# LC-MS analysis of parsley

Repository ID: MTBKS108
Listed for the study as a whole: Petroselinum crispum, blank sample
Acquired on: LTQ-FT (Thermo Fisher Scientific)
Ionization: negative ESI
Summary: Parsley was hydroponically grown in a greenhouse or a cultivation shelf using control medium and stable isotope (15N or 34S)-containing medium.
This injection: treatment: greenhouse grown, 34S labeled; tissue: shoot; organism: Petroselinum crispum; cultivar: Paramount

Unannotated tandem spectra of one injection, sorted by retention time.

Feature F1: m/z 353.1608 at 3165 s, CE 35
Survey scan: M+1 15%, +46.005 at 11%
# m/z,Height
338.345,100
325.181,24
307.202,24
250.993,20
295.140,19
263.288,16
209.047,16
309.256,16
266.997,14
268.237,14
221.171,14
335.169,9
337.180,9

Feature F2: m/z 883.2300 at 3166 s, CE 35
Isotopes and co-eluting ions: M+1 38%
# m/z,Height
840.092,100
367.099,9
368.286,6

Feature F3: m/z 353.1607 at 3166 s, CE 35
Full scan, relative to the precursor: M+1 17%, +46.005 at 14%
# m/z,Height
309.356,100
338.028,93
268.160,89
321.079,47
325.254,31
304.981,26
266.206,25
195.097,23
289.337,23
294.206,17
326.204,15

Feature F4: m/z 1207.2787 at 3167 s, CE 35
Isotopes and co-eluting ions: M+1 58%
# m/z,Height
1119.184,100
1163.372,6
1162.683,5
1188.837,3

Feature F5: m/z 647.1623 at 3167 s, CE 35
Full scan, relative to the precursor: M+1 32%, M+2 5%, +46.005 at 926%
# m/z,Height
605.134,100
587.161,64
545.242,9
471.375,4

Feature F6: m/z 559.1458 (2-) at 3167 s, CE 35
# m/z,Height
751.217,100
367.193,28
506.282,27
707.241,21
538.418,15
537.188,15
752.202,13
955.121,8
391.178,7
384.256,7
529.176,6
375.148,5
363.101,4
362.129,4
708.295,4
341.292,3
354.276,3

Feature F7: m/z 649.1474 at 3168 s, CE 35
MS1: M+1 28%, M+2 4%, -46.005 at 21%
# m/z,Height
313.178,100
607.180,25
606.163,15
589.300,14
355.058,12
588.161,11
298.136,8
605.495,5
297.096,5
473.442,4

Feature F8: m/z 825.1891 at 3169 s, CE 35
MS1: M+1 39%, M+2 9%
# m/z,Height
781.187,100
807.383,28
806.315,22
417.369,16
649.454,14
777.388,10
487.737,8
681.456,8
415.372,7
795.184,7
763.912,7
485.363,6
627.294,6
763.309,6
735.158,5
663.137,5
762.668,5
707.322,5
759.330,5
802.851,4
505.404,4
739.302,4
546.554,4
793.451,4
335.078,3
650.845,3

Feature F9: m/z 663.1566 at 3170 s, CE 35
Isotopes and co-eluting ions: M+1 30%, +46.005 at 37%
# m/z,Height
563.197,100
587.232,35
631.127,31
588.159,4

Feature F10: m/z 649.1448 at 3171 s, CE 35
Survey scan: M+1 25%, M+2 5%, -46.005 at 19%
# m/z,Height
313.105,100
607.276,26
606.241,20
589.267,16
588.237,15
355.096,12
473.302,8
605.312,8
298.097,7
297.155,5
517.106,3

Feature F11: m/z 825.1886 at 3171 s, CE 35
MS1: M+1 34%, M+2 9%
# m/z,Height
781.266,100
807.413,38
780.485,27
777.160,20
806.359,20
681.424,20
417.226,15
662.325,15
792.409,13
485.056,13
648.705,12
661.056,11
697.399,8
803.141,7
759.407,7
765.551,6
679.221,6
701.079,6
752.151,6
695.347,5
793.691,5
726.470,5
734.786,5
649.669,5
736.957,5
453.291,5
647.406,4
725.469,4
669.162,4
735.527,4
631.243,4
457.447,4
737.740,4
447.105,4
729.125,4
809.195,4

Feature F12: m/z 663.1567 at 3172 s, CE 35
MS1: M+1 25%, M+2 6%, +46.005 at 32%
# m/z,Height
563.219,100
587.205,36
631.041,30
588.231,5
618.373,3

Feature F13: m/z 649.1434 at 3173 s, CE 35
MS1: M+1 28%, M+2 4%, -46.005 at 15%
# m/z,Height
313.211,100
607.164,27
606.341,21
588.385,20
589.317,18
473.435,17
355.095,12
298.138,8
605.357,7
517.134,4
587.392,4
631.296,4
297.149,4

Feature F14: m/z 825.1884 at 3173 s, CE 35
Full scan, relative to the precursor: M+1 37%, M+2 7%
# m/z,Height
781.062,100
807.453,14
777.348,10
802.663,9
789.374,8
649.589,7
764.933,7
629.253,6
794.517,5
417.279,5
441.090,5
739.397,4
707.407,4
729.349,4
806.837,4
425.674,4
648.333,4
775.133,3
546.351,3
793.461,3
762.445,3

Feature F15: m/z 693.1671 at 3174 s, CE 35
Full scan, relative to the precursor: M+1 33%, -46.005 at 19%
# m/z,Height
675.258,100
517.436,52
649.212,45
661.210,25
633.431,23
648.314,16
674.263,15
657.214,15
643.295,14
660.287,11
399.127,10
601.372,8
631.412,8
632.709,8
617.331,8
598.396,7
599.409,6
616.261,5
567.317,5
516.381,5
621.115,5
531.329,5
625.350,4
355.215,4
646.897,4
413.474,4
619.307,4
663.592,4
556.929,4
591.236,4
670.862,4
415.181,3
522.370,3
563.264,3
555.346,3
553.755,3

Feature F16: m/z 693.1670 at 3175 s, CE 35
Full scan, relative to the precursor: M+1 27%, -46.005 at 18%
# m/z,Height
675.347,100
517.444,76
649.281,60
633.407,38
660.287,33
661.335,32
674.556,31
648.469,30
657.479,18
643.130,17
617.268,13
632.668,13
598.521,12
555.304,10
631.373,9
607.183,9
647.132,8
639.461,8
543.405,8
399.132,7
670.035,7
557.237,6
616.366,6
516.373,6
670.996,6
547.180,6
656.799,5
599.492,5
615.234,5
662.555,5
630.633,5
573.317,4
621.420,4
433.205,4
561.257,4
505.512,3

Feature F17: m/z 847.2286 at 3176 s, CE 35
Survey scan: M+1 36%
# m/z,Height
803.162,100

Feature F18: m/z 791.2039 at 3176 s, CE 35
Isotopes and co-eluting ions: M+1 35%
# m/z,Height
747.287,100
746.439,8

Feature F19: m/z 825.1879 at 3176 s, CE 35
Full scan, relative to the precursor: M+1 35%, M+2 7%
# m/z,Height
782.197,100
807.219,42
781.075,25
804.249,23
723.298,18
486.382,13
718.404,13
563.303,13
808.422,13
779.231,10
734.996,10
692.438,9
794.424,9
647.431,8
708.514,7
664.450,7
796.351,7
485.083,7
813.912,7
581.366,7
649.289,7
793.568,6
648.223,6
738.290,6
751.545,6
777.382,5
760.499,5
516.199,5
778.259,5
681.527,5
451.341,5
650.358,5
663.664,4
662.973,4
682.529,4
787.869,4

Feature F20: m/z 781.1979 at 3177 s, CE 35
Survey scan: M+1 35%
# m/z,Height
587.171,100
605.197,10
739.213,3

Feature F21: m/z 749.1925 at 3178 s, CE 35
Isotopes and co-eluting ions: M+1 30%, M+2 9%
# m/z,Height
588.192,100
705.234,45
606.221,37
587.251,32
575.156,27
589.277,22
605.428,16
687.051,14
607.283,14
561.384,10
661.221,8
593.243,6
703.124,6
704.437,6
730.350,5
284.048,4
270.236,4
269.160,3
731.149,3
701.848,3

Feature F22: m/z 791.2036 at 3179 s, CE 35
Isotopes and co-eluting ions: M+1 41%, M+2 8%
# m/z,Height
747.190,100
746.084,5

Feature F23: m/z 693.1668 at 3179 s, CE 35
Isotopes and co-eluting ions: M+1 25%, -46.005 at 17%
# m/z,Height
517.325,100
675.319,86
649.318,79
660.244,47
661.284,33
674.109,30
648.282,30
617.314,20
547.071,17
639.251,12
633.322,12
670.482,10
607.091,10
657.469,10
618.316,10
555.306,8
643.162,8
573.236,8
619.162,8
605.196,8
642.177,8
513.004,7
599.360,7
631.386,7
453.025,7
591.178,7
571.230,6
646.855,6
530.712,6
557.266,6
279.331,5
663.379,5
616.219,5
632.434,4
661.954,4
621.286,4

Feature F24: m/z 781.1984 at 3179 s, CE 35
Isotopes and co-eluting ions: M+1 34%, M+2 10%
# m/z,Height
587.174,100
605.169,10
736.122,4

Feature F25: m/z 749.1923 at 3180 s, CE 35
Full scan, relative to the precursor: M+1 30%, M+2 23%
# m/z,Height
588.234,100
705.006,73
606.228,60
587.303,48
575.345,41
589.276,31
561.228,19
687.155,17
607.191,14
703.139,13
605.256,12
593.256,12
661.230,11
299.169,8
731.291,8
730.196,7
269.188,5
523.194,5
270.086,5
706.278,5
579.352,4
658.308,4
284.113,4
573.357,4
449.279,3

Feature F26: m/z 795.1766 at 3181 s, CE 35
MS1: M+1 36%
# m/z,Height
751.315,100
750.349,28
777.194,6
618.400,4

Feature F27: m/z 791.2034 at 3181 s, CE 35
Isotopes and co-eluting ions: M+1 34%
# m/z,Height
747.261,100
746.482,9

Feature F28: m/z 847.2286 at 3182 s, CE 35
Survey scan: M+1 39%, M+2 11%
# m/z,Height
803.195,100

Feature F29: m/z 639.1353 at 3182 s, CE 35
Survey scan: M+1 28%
# m/z,Height
463.133,100
477.251,18
301.117,16
315.160,11
300.181,7
323.210,4

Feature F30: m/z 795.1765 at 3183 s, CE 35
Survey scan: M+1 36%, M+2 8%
# m/z,Height
751.153,100
750.436,14
618.505,4

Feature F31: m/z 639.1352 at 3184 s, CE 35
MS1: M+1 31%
# m/z,Height
463.143,100
477.129,19
301.107,16
315.101,9
300.118,6
323.122,4

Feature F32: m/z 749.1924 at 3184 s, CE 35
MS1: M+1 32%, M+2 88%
# m/z,Height
588.176,100
705.231,61
575.257,54
606.277,40
587.159,29
589.262,27
704.591,23
561.126,21
686.970,16
605.238,16
607.209,15
661.300,13
299.187,12
731.335,12
703.215,12
593.221,11
579.208,11
730.398,9
269.142,8
663.141,4
594.401,4
707.200,4
658.554,4
718.344,4
284.226,3
597.145,3
687.876,3
719.325,3
657.900,3
523.174,3

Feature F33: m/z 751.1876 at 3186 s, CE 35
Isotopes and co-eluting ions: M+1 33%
# m/z,Height
587.195,100
605.259,10

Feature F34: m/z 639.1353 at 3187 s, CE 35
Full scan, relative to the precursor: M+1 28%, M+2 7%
# m/z,Height
463.168,100
477.122,18
301.053,15
315.096,8
300.106,5

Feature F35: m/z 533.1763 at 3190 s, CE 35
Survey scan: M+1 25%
# m/z,Height
253.064,100
403.219,37
271.121,33
227.149,16
270.220,12
332.189,9
254.106,8
402.288,6
272.173,4
225.087,3
209.103,3

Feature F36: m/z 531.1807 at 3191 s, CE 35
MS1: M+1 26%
# m/z,Height
253.043,100
401.121,45
271.059,34
227.151,18
330.141,9
270.043,7
399.233,7
208.882,4
277.150,3

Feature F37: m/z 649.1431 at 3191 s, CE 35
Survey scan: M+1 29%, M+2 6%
# m/z,Height
473.377,100
631.299,70
313.135,51
590.211,48
314.104,40
608.303,40
632.358,38
589.387,30
474.358,29
607.463,21
588.480,20
605.436,14
606.467,9
355.154,9
587.184,9
491.374,8
593.045,8
618.276,8
613.240,8
487.459,8
298.152,6
452.550,6
299.019,6
517.134,5
617.630,5
492.311,5
356.278,5
563.193,4
496.212,4
506.202,3
595.322,3

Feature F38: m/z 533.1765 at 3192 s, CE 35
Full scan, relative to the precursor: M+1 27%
# m/z,Height
253.052,100
403.171,41
271.097,36
227.053,17
270.239,11
254.152,9
332.063,8
402.217,7
272.164,4
279.184,4
225.161,4

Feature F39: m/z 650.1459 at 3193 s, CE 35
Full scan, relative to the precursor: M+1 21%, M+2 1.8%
# m/z,Height
473.300,100
631.471,32
313.087,29
590.260,28
474.330,26
314.067,24
608.274,23
589.273,15
632.462,12
588.348,9
606.247,8
605.271,8
356.109,6
613.223,6
607.240,5
614.344,5
587.357,5
355.160,5
455.390,3
517.805,3

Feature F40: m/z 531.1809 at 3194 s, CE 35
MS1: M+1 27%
# m/z,Height
253.044,100
401.282,40
271.175,34
227.099,16
330.092,10
399.272,9
270.088,6
409.281,3
